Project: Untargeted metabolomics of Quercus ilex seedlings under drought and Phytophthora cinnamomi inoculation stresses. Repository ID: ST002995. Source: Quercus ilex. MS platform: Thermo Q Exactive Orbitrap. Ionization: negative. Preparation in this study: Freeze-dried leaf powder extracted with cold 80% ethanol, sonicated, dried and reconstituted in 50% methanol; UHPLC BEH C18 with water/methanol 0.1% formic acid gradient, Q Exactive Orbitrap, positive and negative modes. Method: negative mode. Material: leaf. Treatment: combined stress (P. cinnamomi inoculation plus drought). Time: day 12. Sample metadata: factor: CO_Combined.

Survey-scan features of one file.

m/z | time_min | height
269.1311 | 9.66 | 9.7e5
115.9205 | 9.67 | 4.9e6
825.4639 | 9.68 | 1.7e6
115.9205 | 9.70 | 5.5e6
131.9442 | 9.70 | 1.9e6
110.9757 | 9.70 | 5.8e6
361.1994 | 9.70 | 2.4e6
429.1869 | 9.70 | 1.0e6
144.9233 | 9.72 | 3.0e6
471.3476 | 9.74 | 8.6e5
78.9590 | 9.74 | 1.9e6
89.0243 | 9.74 | 1.1e6
131.9442 | 9.75 | 2.0e6
633.3794 | 9.75 | 1.6e6
115.9205 | 9.76 | 5.5e6
250.1447 | 9.78 | 5.0e6
131.9442 | 9.78 | 2.0e6
669.3491 | 9.78 | 1.5e6
89.0244 | 9.78 | 1.1e6
99.9257 | 9.79 | 1.1e6
115.9205 | 9.80 | 6.0e6
315.2538 | 9.80 | 8.3e5
78.9590 | 9.81 | 1.9e6
365.1400 | 9.83 | 1.7e6
198.9315 | 9.85 | 9.4e5
89.0243 | 9.86 | 1.2e6
131.9442 | 9.87 | 2.0e6
144.9233 | 9.88 | 3.3e6
809.4690 | 9.90 | 1.4e6
115.9205 | 9.91 | 6.2e6
131.9442 | 9.92 | 2.0e6
295.2275 | 9.92 | 1.8e6
78.9590 | 9.94 | 1.9e6
131.9442 | 9.96 | 2.0e6
115.9205 | 9.97 | 6.1e6
144.9233 | 9.97 | 3.2e6
669.3489 | 9.97 | 9.4e5
89.0243 | 9.99 | 1.1e6
789.3525 | 10.00 | 5.0e6
857.3397 | 10.00 | 1.6e6
